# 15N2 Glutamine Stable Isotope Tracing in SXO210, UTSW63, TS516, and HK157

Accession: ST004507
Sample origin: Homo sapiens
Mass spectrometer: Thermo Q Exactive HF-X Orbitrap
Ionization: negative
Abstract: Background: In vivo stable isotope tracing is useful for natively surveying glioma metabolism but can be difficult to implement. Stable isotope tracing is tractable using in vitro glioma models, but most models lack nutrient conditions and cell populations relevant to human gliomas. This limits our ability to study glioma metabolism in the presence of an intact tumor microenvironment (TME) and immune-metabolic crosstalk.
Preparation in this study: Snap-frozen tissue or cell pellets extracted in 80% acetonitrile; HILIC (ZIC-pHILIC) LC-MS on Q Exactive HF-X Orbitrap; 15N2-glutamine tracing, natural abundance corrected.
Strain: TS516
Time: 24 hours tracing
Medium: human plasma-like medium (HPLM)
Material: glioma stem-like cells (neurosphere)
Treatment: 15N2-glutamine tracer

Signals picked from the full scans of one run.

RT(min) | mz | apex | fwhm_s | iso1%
1.09 | 223.028 | 3.6e5 | 9 | -
1.09 | 169.030 | 2.6e5 | 11 | -
1.09 | 137.024 | 9.5e4 | 10 | -
1.11 | 790.562 | 7.0e5 | 11 | 43
1.11 | 309.174 | 6.8e5 | 9 | 22
1.11 | 225.072 | 6.8e5 | 7 | -
1.11 | 293.179 | 6.4e5 | 11 | 25
1.11 | 269.248 | 5.5e5 | 11 | 18
1.11 | 786.529 | 5.4e5 | 16 | 56
1.11 | 473.282 | 4.8e5 | 8 | 27
1.11 | 760.514 | 4.7e5 | 17 | 50
1.11 | 213.018 | 4.5e5 | 6 | -
1.11 | 305.248 | 3.8e5 | 10 | -
1.11 | 835.535 | 3.6e5 | 10 | 56
1.11 | 242.176 | 3.4e5 | 7 | -
1.11 | 353.200 | 3.4e5 | 7 | -
1.11 | 764.545 | 3.1e5 | 10 | 28
1.11 | 844.607 | 3.1e5 | 7 | 41
1.11 | 367.158 | 3.1e5 | 9 | -
1.11 | 239.060 | 3.0e5 | 9 | -
1.11 | 748.529 | 2.8e5 | 9 | 36
1.11 | 277.184 | 2.8e5 | 9 | -
1.11 | 744.556 | 2.7e5 | 14 | 46
1.11 | 714.508 | 2.7e5 | 16 | 41
1.11 | 251.201 | 2.6e5 | 11 | -
1.11 | 752.560 | 2.4e5 | 11 | -
1.11 | 307.264 | 2.3e5 | 8 | -
1.11 | 726.545 | 2.3e5 | 16 | 60
1.11 | 277.217 | 2.2e5 | 13 | -
1.11 | 416.022 | 2.1e5 | 9 | -
1.11 | 295.137 | 2.1e5 | 6 | -
1.11 | 722.513 | 2.0e5 | 13 | 48
1.11 | 309.153 | 2.0e5 | 7 | -
1.11 | 321.174 | 1.9e5 | 7 | -
1.11 | 279.163 | 1.8e5 | 5 | -
1.11 | 724.529 | 1.7e5 | 16 | 69
1.11 | 435.957 | 1.7e5 | 7 | -
1.11 | 309.280 | 1.7e5 | 13 | -
1.11 | 688.492 | 1.7e5 | 11 | -
1.11 | 764.524 | 1.7e5 | 13 | 52
1.11 | 838.561 | 1.6e5 | 14 | 57
1.11 | 311.974 | 1.6e5 | 9 | -
1.11 | 209.085 | 1.6e5 | 5 | -
1.11 | 291.200 | 1.6e5 | 8 | -
1.11 | 813.548 | 1.5e5 | 11 | -
1.11 | 751.548 | 1.5e5 | 6 | -
1.11 | 698.513 | 1.5e5 | 19 | -
1.11 | 768.555 | 1.4e5 | 15 | 51
1.11 | 301.166 | 1.4e5 | 6 | -
1.11 | 226.189 | 1.3e5 | 11 | -
1.11 | 337.184 | 1.2e5 | 10 | -
1.11 | 773.533 | 1.2e5 | 7 | -
1.11 | 286.184 | 1.2e5 | 11 | -
1.11 | 323.168 | 1.2e5 | 9 | -
1.11 | 266.147 | 1.2e5 | 6 | -
1.11 | 225.025 | 1.1e5 | 11 | -
1.11 | 183.012 | 1.0e5 | 7 | -
1.11 | 381.231 | 1.0e5 | 8 | -
1.11 | 187.097 | 1.0e5 | 17 | -
1.11 | 70.817 | 1.0e5 | 9 | -
1.11 | 333.280 | 9.6e4 | 8 | -
1.11 | 224.857 | 9.0e4 | 19 | -
1.11 | 793.579 | 8.6e4 | 16 | -
1.11 | 221.155 | 7.9e4 | 8 | -
1.11 | 211.134 | 7.8e4 | 7 | -
1.11 | 365.342 | 7.6e4 | 5 | -
1.11 | 770.571 | 7.2e4 | 17 | -
1.11 | 129.019 | 6.5e4 | 32 | -
1.11 | 300.891 | 6.4e4 | 19 | -
1.11 | 163.015 | 6.3e4 | 39 | -
1.11 | 323.189 | 6.2e4 | 8 | -
1.11 | 145.050 | 5.9e4 | 19 | -
1.12 | 861.550 | 6.4e5 | 10 | 62
1.12 | 742.540 | 6.0e5 | 13 | 49
1.12 | 700.529 | 4.1e5 | 16 | 54
1.12 | 883.535 | 4.0e5 | 10 | 44
1.12 | 716.524 | 3.9e5 | 18 | 56
1.12 | 816.577 | 3.5e5 | 14 | 46
1.12 | 833.519 | 3.4e5 | 8 | 42
1.12 | 236.096 | 3.4e5 | 7 | -
1.12 | 859.534 | 3.1e5 | 11 | 67
1.12 | 761.582 | 2.8e5 | 30 | -
1.12 | 303.233 | 2.6e5 | 10 | 20
1.12 | 213.186 | 2.6e5 | 14 | -
1.12 | 814.561 | 2.3e5 | 13 | 58
1.12 | 840.577 | 2.2e5 | 13 | 50
1.12 | 239.201 | 2.2e5 | 13 | -
1.12 | 740.524 | 2.1e5 | 11 | 36
1.12 | 267.233 | 2.0e5 | 13 | 28
1.12 | 750.545 | 1.9e5 | 11 | -
1.12 | 224.860 | 1.9e5 | 18 | -
1.12 | 509.288 | 1.7e5 | 15 | 41
1.12 | 181.035 | 1.4e5 | 159 | -
1.12 | 384.831 | 1.2e5 | 17 | -
1.12 | 423.185 | 1.2e5 | 8 | -
1.12 | 842.591 | 1.1e5 | 11 | -
1.12 | 738.508 | 1.1e5 | 15 | -
1.12 | 672.498 | 9.6e4 | 17 | -
1.12 | 210.005 | 9.0e4 | 8 | -
1.12 | 913.581 | 8.8e4 | 10 | -
1.12 | 728.560 | 7.9e4 | 16 | -
1.12 | 305.215 | 7.6e4 | 9 | -
1.12 | 321.210 | 7.4e4 | 8 | -
1.12 | 671.466 | 7.2e4 | 17 | -
1.12 | 747.518 | 7.1e4 | 7 | -
1.12 | 776.561 | 6.4e4 | 8 | -
1.12 | 222.975 | 6.4e4 | 49 | -
1.12 | 70.817 | 5.3e4 | 9 | -
1.14 | 255.158 | 5.9e5 | 13 | 17
1.14 | 255.310 | 4.6e5 | 9 | 22
1.14 | 283.354 | 2.4e5 | 5 | -
1.14 | 220.083 | 2.3e5 | 11 | -
1.14 | 124.974 | 2.1e5 | 9 | -
1.14 | 168.949 | 1.4e5 | 10 | -
1.14 | 367.358 | 1.0e5 | 9 | -
1.14 | 101.079 | 5.9e4 | 89 | -
1.14 | 325.076 | 5.5e4 | 10 | -
1.14 | 101.042 | 5.4e4 | 34 | -
1.16 | 299.259 | 4.6e5 | 15 | -
1.16 | 254.220 | 4.3e5 | 13 | -
1.16 | 255.241 | 3.4e5 | 13 | -
1.16 | 283.175 | 3.2e5 | 16 | -
1.16 | 96.970 | 2.5e5 | 141 | -
1.16 | 96.960 | 2.0e5 | 9 | -
1.16 | 255.222 | 1.7e5 | 8 | -
1.16 | 218.011 | 1.7e5 | 13 | -
1.16 | 133.004 | 1.5e5 | 58 | -
1.16 | 112.051 | 1.4e5 | 8 | -
1.16 | 255.245 | 1.3e5 | 10 | -
1.16 | 846.622 | 9.2e4 | 9 | -
1.16 | 313.175 | 9.2e4 | 11 | -
1.16 | 820.598 | 8.9e4 | 18 | -
1.16 | 126.031 | 8.7e4 | 8 | -
1.16 | 753.563 | 8.4e4 | 14 | -
1.16 | 87.047 | 7.7e4 | 13 | -
1.16 | 337.236 | 7.3e4 | 13 | -
1.16 | 301.217 | 6.9e4 | 6 | -
1.16 | 236.105 | 6.9e4 | 14 | -
1.16 | 111.009 | 6.8e4 | 19 | -
1.16 | 299.201 | 6.4e4 | 14 | -
1.16 | 233.154 | 6.4e4 | 11 | -
1.16 | 185.014 | 6.4e4 | 21 | -
1.16 | 345.282 | 6.0e4 | 13 | -
1.18 | 225.186 | 6.8e5 | 13 | -
1.18 | 297.243 | 5.8e5 | 14 | 22
1.18 | 255.239 | 3.7e5 | 11 | -
1.18 | 89.024 | 3.3e5 | 17 | -
1.18 | 165.041 | 3.3e5 | 10 | -
1.18 | 812.545 | 3.2e5 | 13 | -
1.18 | 269.212 | 2.8e5 | 13 | -
1.18 | 276.070 | 2.2e5 | 8 | -
1.18 | 283.271 | 2.0e5 | 8 | -
1.18 | 271.228 | 1.6e5 | 16 | -
1.18 | 810.529 | 1.4e5 | 11 | -
1.18 | 659.412 | 1.3e5 | 9 | -
1.18 | 157.999 | 1.2e5 | 138 | -
1.18 | 195.014 | 1.2e5 | 121 | -
1.18 | 224.034 | 9.9e4 | 163 | -
1.18 | 142.051 | 9.4e4 | 11 | -
1.18 | 241.181 | 9.0e4 | 15 | -
1.18 | 239.096 | 8.3e4 | 7 | -
1.18 | 784.514 | 7.5e4 | 17 | -
1.18 | 155.071 | 7.3e4 | 14 | -
1.18 | 237.080 | 7.1e4 | 10 | -
1.20 | 248.973 | 2.6e5 | 166 | -
1.20 | 283.351 | 2.1e5 | 8 | -
1.20 | 102.064 | 1.7e5 | 40 | -
1.20 | 762.585 | 1.5e5 | 21 | -
1.20 | 197.154 | 1.4e5 | 10 | -
1.20 | 252.016 | 1.1e5 | 186 | -
1.20 | 269.139 | 1.1e5 | 10 | -
1.20 | 758.498 | 1.0e5 | 16 | -
1.20 | 204.088 | 9.5e4 | 9 | -
1.20 | 99.045 | 6.5e4 | 15 | -
1.20 | 160.999 | 6.3e4 | 9 | -
1.20 | 227.165 | 5.5e4 | 10 | -
1.20 | 186.041 | 4.9e4 | 35 | -
1.22 | 270.207 | 1.1e5 | 15 | -
1.22 | 163.076 | 9.1e4 | 14 | -
1.22 | 101.058 | 8.3e4 | 9 | -
1.22 | 162.982 | 7.2e4 | 15 | -
1.22 | 699.497 | 6.3e4 | 38 | -
1.22 | 616.471 | 6.2e4 | 31 | -
1.22 | 243.196 | 5.5e4 | 14 | -
1.24 | 185.154 | 3.0e5 | 9 | -
1.24 | 98.025 | 2.2e5 | 266 | -
1.24 | 251.141 | 1.4e5 | 10 | -
1.24 | 244.137 | 1.1e5 | 13 | -
1.24 | 687.544 | 1.1e5 | 25 | -
1.24 | 145.015 | 1.0e5 | 23 | -
1.24 | 221.131 | 8.4e4 | 7 | -
1.24 | 99.020 | 5.5e4 | 32 | -
1.24 | 171.066 | 4.2e4 | 16 | -
1.26 | 257.139 | 6.4e4 | 6 | -
1.26 | 126.019 | 5.9e4 | 25 | -
1.26 | 276.111 | 4.9e4 | 24 | -
1.26 | 379.252 | 4.5e4 | 8 | -
1.28 | 245.936 | 2.9e5 | 8 | -
1.28 | 165.979 | 2.0e5 | 6 | -
1.28 | 168.985 | 1.0e5 | 7 | -
1.28 | 132.020 | 9.0e4 | 18 | -
1.28 | 199.134 | 5.8e4 | 22 | -
1.28 | 689.496 | 3.9e4 | 14 | -
1.28 | 113.061 | 3.5e4 | 13 | -
1.30 | 351.221 | 9.9e4 | 16 | -
1.30 | 236.078 | 8.7e4 | 14 | -
1.30 | 151.040 | 8.2e4 | 10 | -
1.30 | 280.137 | 5.6e4 | 14 | -
1.30 | 157.050 | 5.5e4 | 16 | -
1.30 | 321.028 | 5.2e4 | 16 | -
1.30 | 843.595 | 3.4e4 | 7 | -
1.32 | 170.028 | 2.9e5 | 9 | 19
1.32 | 278.122 | 1.2e5 | 9 | -
1.32 | 209.155 | 7.6e4 | 11 | -
1.32 | 291.033 | 4.3e4 | 6 | -
1.32 | 203.021 | 3.7e4 | 8 | -
1.33 | 160.015 | 2.1e5 | 26 | -
1.33 | 145.999 | 1.7e5 | 169 | -
1.33 | 348.275 | 8.5e4 | 15 | -
1.33 | 253.144 | 7.4e4 | 13 | -
1.33 | 143.035 | 7.3e4 | 18 | -
1.33 | 169.123 | 6.3e4 | 12 | -
1.33 | 220.037 | 5.1e4 | 14 | -
1.35 | 86.025 | 8.7e4 | 18 | -
1.35 | 225.007 | 7.3e4 | 7 | -
1.35 | 135.045 | 5.2e4 | 10 | -
1.37 | 846.622 | 4.3e4 | 10 | -
1.37 | 127.040 | 3.8e4 | 14 | -
1.39 | 197.040 | 1.5e5 | 13 | -
1.41 | 146.025 | 1.0e5 | 13 | -
1.41 | 99.009 | 6.6e4 | 28 | -
1.41 | 741.527 | 4.5e4 | 14 | -
1.43 | 193.100 | 3.8e5 | 15 | -
1.43 | 137.027 | 3.8e5 | 7 | -
1.43 | 249.032 | 2.3e5 | 12 | -
1.43 | 384.985 | 7.4e4 | 13 | -
1.43 | 150.002 | 4.6e4 | 7 | -
1.45 | 182.988 | 3.6e4 | 14 | -
1.45 | 167.009 | 3.6e4 | 12 | -
1.47 | 191.107 | 2.0e5 | 10 | -
1.47 | 85.999 | 1.0e5 | 32 | -
1.47 | 283.354 | 6.8e4 | 20 | -
1.47 | 185.014 | 6.8e4 | 21 | -
1.47 | 173.118 | 6.7e4 | 12 | -
1.47 | 124.991 | 5.0e4 | 28 | -
1.47 | 80.965 | 4.4e4 | 7 | -
1.47 | 815.564 | 4.4e4 | 20 | -
1.47 | 101.080 | 4.1e4 | 18 | -
1.49 | 209.094 | 2.4e5 | 9 | -
1.49 | 138.019 | 2.1e5 | 12 | -
1.51 | 94.964 | 1.5e5 | 8 | -
1.51 | 135.031 | 5.5e4 | 23 | -
1.51 | 169.000 | 5.4e4 | 23 | -
1.51 | 170.997 | 4.1e4 | 10 | -
1.53 | 94.997 | 1.6e5 | 23 | -
1.53 | 155.107 | 1.0e5 | 9 | -
1.53 | 429.333 | 6.8e4 | 27 | -
1.53 | 204.019 | 5.0e4 | 50 | -
1.53 | 749.532 | 4.7e4 | 5 | -
1.53 | 158.989 | 4.3e4 | 18 | -
1.55 | 118.004 | 4.2e5 | 175 | -
1.55 | 221.082 | 1.6e5 | 12 | -
1.55 | 75.009 | 1.4e5 | 46 | -
1.55 | 183.013 | 7.2e4 | 18 | -
1.55 | 283.048 | 6.1e4 | 31 | -
1.55 | 109.025 | 4.9e4 | 31 | -
1.55 | 135.974 | 4.9e4 | 17 | -
1.55 | 185.058 | 4.3e4 | 12 | -
1.57 | 121.004 | 1.8e5 | 165 | -
1.57 | 105.017 | 6.3e4 | 24 | -
1.57 | 223.031 | 6.3e4 | 22 | -
1.57 | 212.015 | 5.9e4 | 20 | -
1.57 | 160.512 | 5.9e4 | 38 | -
1.57 | 145.050 | 4.9e4 | 8 | -
1.57 | 137.991 | 4.3e4 | 18 | -
1.58 | 143.103 | 8.3e4 | 7 | -
1.58 | 115.920 | 5.0e4 | 8 | -
1.58 | 101.042 | 4.7e4 | 16 | -
1.58 | 161.018 | 4.7e4 | 14 | -
1.60 | 212.078 | 9.3e4 | 13 | -
1.60 | 78.967 | 4.8e4 | 22 | -
1.60 | 821.574 | 4.6e4 | 24 | -
1.60 | 169.087 | 4.3e4 | 7 | -
1.62 | 136.943 | 2.2e5 | 39 | -
1.62 | 187.134 | 1.7e5 | 12 | -
1.62 | 255.115 | 1.6e5 | 13 | -
1.62 | 180.024 | 6.3e4 | 58 | -
1.62 | 131.035 | 4.7e4 | 10 | -
1.64 | 148.999 | 2.9e5 | 172 | -
1.64 | 174.007 | 2.7e5 | 135 | -
1.64 | 156.001 | 1.5e5 | 44 | -
1.64 | 129.030 | 8.3e4 | 52 | -
1.64 | 83.025 | 5.3e4 | 25 | -
1.64 | 305.033 | 4.0e4 | 8 | -
1.66 | 384.828 | 7.9e4 | 12 | -
1.66 | 134.996 | 6.3e4 | 18 | -
1.66 | 138.941 | 4.7e4 | 17 | -
1.66 | 194.937 | 4.7e4 | 23 | -
1.66 | 160.949 | 3.9e4 | 5 | -
1.68 | 232.037 | 3.3e5 | 183 | -
1.68 | 96.977 | 3.1e5 | 25 | -
1.68 | 329.190 | 1.1e5 | 15 | -
1.68 | 166.016 | 9.6e4 | 30 | -
1.68 | 213.005 | 9.3e4 | 149 | -
1.68 | 136.948 | 8.9e4 | 39 | -
1.68 | 225.007 | 6.6e4 | 26 | -
1.68 | 150.002 | 6.1e4 | 6 | -
1.68 | 170.997 | 5.8e4 | 5 | -
1.68 | 222.976 | 5.5e4 | 15 | -
1.68 | 154.966 | 4.7e4 | 22 | -
1.68 | 173.118 | 4.6e4 | 6 | -
1.68 | 163.971 | 4.5e4 | 33 | -
1.68 | 167.057 | 4.4e4 | 10 | -
1.68 | 141.937 | 4.4e4 | 6 | -
1.70 | 224.040 | 4.1e5 | 186 | -
1.70 | 462.299 | 1.1e5 | 40 | -
1.70 | 117.034 | 9.3e4 | 10 | -
1.70 | 77.969 | 6.5e4 | 52 | -
1.70 | 187.097 | 3.8e4 | 9 | -
1.70 | 194.020 | 3.8e4 | 9 | -
1.72 | 478.294 | 2.4e5 | 36 | -
1.72 | 480.309 | 1.7e5 | 39 | 29
1.72 | 341.281 | 1.1e5 | 27 | -
1.72 | 74.007 | 7.7e4 | 12 | -
1.72 | 415.094 | 6.0e4 | 7 | -
1.72 | 91.040 | 5.3e4 | 30 | -
1.72 | 108.983 | 5.2e4 | 57 | -
1.72 | 135.915 | 4.8e4 | 20 | -
1.72 | 139.015 | 3.9e4 | 15 | -
1.74 | 163.076 | 4.3e5 | 8 | -
1.74 | 195.079 | 3.8e5 | 8 | -
1.74 | 261.036 | 1.8e5 | 176 | -
1.74 | 224.863 | 1.5e5 | 9 | -
1.74 | 463.265 | 1.4e5 | 10 | -
1.74 | 121.999 | 1.4e5 | 66 | -
1.74 | 87.020 | 1.1e5 | 90 | -
1.74 | 132.923 | 9.9e4 | 42 | -
1.74 | 211.964 | 9.5e4 | 62 | -
1.74 | 182.521 | 8.7e4 | 50 | -
1.74 | 80.965 | 8.6e4 | 10 | -
1.74 | 355.073 | 8.5e4 | 13 | -
1.74 | 193.026 | 7.6e4 | 48 | -
1.74 | 344.244 | 7.2e4 | 24 | -
1.74 | 173.515 | 6.9e4 | 25 | -
1.74 | 171.059 | 5.6e4 | 8 | -
1.74 | 117.055 | 3.9e4 | 41 | -
1.76 | 200.129 | 5.2e5 | 8 | 14
1.76 | 100.964 | 3.8e5 | 5 | -
1.76 | 149.994 | 2.4e5 | 160 | -
1.76 | 100.942 | 2.3e5 | 6 | -
1.76 | 139.938 | 1.3e5 | 42 | -
1.76 | 116.035 | 1.1e5 | 37 | -
1.76 | 100.939 | 1.1e5 | 6 | -
1.76 | 122.022 | 7.7e4 | 7 | -
1.76 | 165.007 | 5.0e4 | 28 | -
1.78 | 197.010 | 4.0e5 | 66 | -
1.78 | 220.887 | 3.5e5 | 6 | -
1.78 | 236.861 | 3.4e5 | 6 | -
1.78 | 222.884 | 2.7e5 | 5 | -
1.78 | 238.858 | 2.5e5 | 5 | -
1.78 | 102.950 | 2.4e5 | 7 | -
1.78 | 82.954 | 2.1e5 | 7 | -
1.78 | 235.971 | 1.3e5 | 7 | -
1.78 | 206.012 | 1.0e5 | 9 | -
1.78 | 335.087 | 8.4e4 | 9 | -
1.78 | 139.976 | 5.0e4 | 23 | -
1.78 | 77.591 | 4.5e4 | 11 | -
1.78 | 77.636 | 4.1e4 | 8 | -
1.78 | 88.048 | 3.5e4 | 20 | -
1.80 | 213.024 | 6.6e5 | 185 | -
1.80 | 224.860 | 2.1e5 | 8 | -
1.80 | 401.302 | 1.8e5 | 31 | -
1.80 | 183.926 | 1.0e5 | 7 | -
1.80 | 182.019 | 9.4e4 | 17 | -
1.80 | 100.939 | 8.5e4 | 7 | -
1.80 | 554.346 | 7.8e4 | 33 | -
1.80 | 449.751 | 6.1e4 | 28 | -
1.80 | 261.029 | 6.1e4 | 47 | -
1.80 | 141.923 | 6.0e4 | 59 | -
1.80 | 90.010 | 5.6e4 | 18 | -
1.80 | 236.021 | 4.6e4 | 33 | -
1.81 | 100.965 | 6.4e5 | 10 | -
1.81 | 112.985 | 4.7e5 | 9 | -
1.81 | 171.102 | 2.9e5 | 18 | -
1.81 | 436.283 | 1.9e5 | 35 | -
1.81 | 232.924 | 1.8e5 | 31 | -
1.81 | 348.038 | 1.2e5 | 180 | -
1.81 | 621.305 | 9.2e4 | 8 | -
1.81 | 186.077 | 8.1e4 | 49 | -
1.81 | 464.314 | 8.1e4 | 37 | -
1.81 | 174.509 | 6.6e4 | 46 | -
1.81 | 240.016 | 5.9e4 | 36 | -
1.81 | 215.959 | 5.7e4 | 5 | -
1.81 | 115.015 | 5.6e4 | 55 | -
1.81 | 233.041 | 4.9e4 | 29 | -
1.81 | 89.043 | 4.7e4 | 28 | -
1.81 | 116.962 | 4.7e4 | 6 | -
1.81 | 186.041 | 4.5e4 | 48 | -
1.83 | 213.963 | 5.6e5 | 7 | -
1.83 | 186.013 | 3.1e5 | 178 | -
